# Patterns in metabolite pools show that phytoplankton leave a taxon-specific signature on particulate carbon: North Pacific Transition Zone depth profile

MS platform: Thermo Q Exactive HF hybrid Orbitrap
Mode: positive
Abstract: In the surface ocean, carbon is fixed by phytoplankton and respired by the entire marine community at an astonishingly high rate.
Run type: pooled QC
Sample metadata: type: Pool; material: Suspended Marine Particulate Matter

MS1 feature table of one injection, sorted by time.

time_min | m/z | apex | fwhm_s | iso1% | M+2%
3.37 | 94.547 | 4.3e4 | 60 | - | -
3.37 | 326.925 | 4.0e4 | 15 | - | -
3.37 | 60.081 | 3.8e4 | 39 | - | -
3.37 | 266.007 | 3.6e4 | 17 | - | -
3.37 | 156.138 | 3.1e4 | 15 | - | -
3.37 | 233.150 | 2.9e4 | 15 | - | -
3.39 | 329.125 | 4.9e4 | 29 | - | -
3.39 | 133.076 | 3.3e4 | 12 | - | -
3.39 | 172.097 | 3.1e4 | 9 | - | -
3.39 | 165.139 | 3.0e4 | 8 | - | -
3.39 | 281.150 | 3.0e4 | 11 | - | -
3.39 | 278.248 | 2.9e4 | 6 | - | -
3.39 | 111.075 | 2.9e4 | 16 | - | -
3.39 | 234.134 | 2.9e4 | 5 | - | -
3.39 | 220.133 | 2.9e4 | 12 | - | -
3.40 | 399.394 | 3.3e4 | 32 | - | -
3.42 | 100.059 | 4.2e4 | 20 | - | -
3.42 | 445.665 | 4.0e4 | 7 | - | -
3.42 | 154.061 | 3.2e4 | 18 | - | -
3.44 | 241.003 | 3.8e4 | 39 | - | -
3.44 | 193.002 | 3.4e4 | 12 | - | -
3.44 | 447.160 | 3.0e4 | 14 | - | -
3.50 | 227.212 | 2.9e4 | 16 | - | -
3.51 | 272.150 | 2.9e4 | 18 | - | -
3.53 | 89.035 | 2.8e4 | 35 | - | -
3.56 | 366.210 | 3.9e4 | 56 | - | -
3.56 | 166.046 | 2.9e4 | 25 | - | -
3.57 | 189.123 | 7.7e4 | 28 | - | -
3.57 | 298.274 | 3.1e4 | 8 | - | -
3.57 | 89.108 | 3.0e4 | 7 | - | -
3.57 | 414.260 | 3.0e4 | 12 | - | -
3.57 | 362.067 | 2.9e4 | 12 | - | -
3.59 | 173.100 | 5.4e4 | 8 | - | -
3.59 | 122.547 | 3.9e4 | 10 | - | -
3.59 | 323.175 | 3.4e4 | 23 | - | -
3.59 | 353.353 | 3.0e4 | 17 | - | -
3.60 | 97.084 | 4.5e4 | 13 | - | -
3.60 | 398.374 | 2.9e4 | 24 | - | -
3.60 | 189.095 | 2.8e4 | 4 | - | -
3.63 | 170.100 | 1.1e5 | 13 | - | -
3.63 | 116.071 | 1.0e5 | 26 | - | -
3.63 | 125.079 | 7.8e4 | 8 | - | -
3.63 | 215.103 | 3.2e4 | 5 | - | -
3.63 | 100.051 | 3.0e4 | 29 | - | -
3.63 | 184.108 | 2.9e4 | 25 | - | -
3.63 | 416.987 | 2.9e4 | 6 | - | -
3.65 | 154.080 | 1.6e5 | 6 | - | -
3.65 | 260.160 | 3.4e4 | 37 | - | -
3.65 | 432.238 | 3.0e4 | 50 | - | -
3.65 | 173.128 | 3.0e4 | 22 | - | -
3.65 | 225.123 | 2.8e4 | 12 | - | -
3.66 | 397.912 | 1.0e5 | 55 | - | -
3.66 | 136.062 | 9.9e4 | 28 | - | -
3.66 | 93.045 | 8.9e4 | 43 | - | -
3.66 | 354.051 | 7.2e4 | 55 | - | -
3.66 | 279.159 | 5.3e4 | 101 | - | -
3.66 | 284.295 | 4.9e4 | 193 | - | -
3.66 | 188.128 | 4.2e4 | 39 | - | -
3.66 | 115.050 | 4.1e4 | 178 | - | -
3.66 | 121.072 | 3.8e4 | 87 | - | -
3.66 | 234.134 | 3.2e4 | 6 | - | -
3.66 | 156.138 | 3.1e4 | 10 | - | -
3.66 | 658.250 | 2.9e4 | 6 | - | -
3.66 | 203.129 | 2.9e4 | 15 | - | -
3.68 | 243.207 | 1.2e5 | 38 | - | -
3.68 | 187.097 | 3.2e4 | 48 | - | -
3.68 | 197.129 | 2.9e4 | 17 | - | -
3.70 | 122.043 | 5.8e4 | 30 | - | -
3.70 | 219.134 | 4.4e4 | 46 | - | -
3.70 | 179.126 | 3.0e4 | 19 | - | -
3.70 | 309.041 | 2.9e4 | 10 | - | -
3.71 | 176.093 | 3.6e4 | 17 | - | -
3.71 | 210.124 | 2.9e4 | 7 | - | -
3.71 | 262.144 | 2.8e4 | 5 | - | -
3.73 | 415.211 | 3.4e4 | 15 | - | -
3.73 | 297.290 | 3.0e4 | 13 | - | -
3.73 | 174.113 | 2.9e4 | 19 | - | -
3.74 | 244.263 | 5.0e4 | 20 | - | -
3.74 | 316.285 | 4.3e4 | 110 | - | -
3.76 | 223.977 | 1.6e5 | 308 | - | -
3.76 | 191.129 | 3.7e4 | 89 | - | -
3.76 | 97.065 | 3.7e4 | 47 | - | -
3.76 | 115.095 | 3.6e4 | 40 | - | -
3.76 | 192.138 | 3.2e4 | 52 | - | -
3.76 | 147.092 | 2.9e4 | 17 | - | -
3.76 | 259.255 | 2.8e4 | 13 | - | -
3.77 | 230.248 | 8.0e4 | 6 | - | -
3.77 | 206.129 | 3.7e4 | 54 | - | -
3.77 | 166.117 | 3.7e4 | 32 | - | -
3.77 | 210.076 | 3.7e4 | 13 | - | -
3.77 | 244.191 | 3.1e4 | 12 | - | -
3.79 | 164.101 | 8.5e4 | 6 | - | -
3.79 | 187.004 | 4.9e4 | 24 | - | -
3.79 | 229.191 | 4.2e4 | 9 | - | -
3.79 | 165.139 | 3.4e4 | 39 | - | -
3.79 | 331.201 | 3.4e4 | 53 | - | -
3.80 | 234.918 | 8.0e4 | 13 | - | -
3.80 | 120.066 | 3.2e4 | 40 | - | -
3.80 | 177.102 | 3.0e4 | 16 | - | -
3.82 | 194.887 | 4.3e4 | 11 | - | -
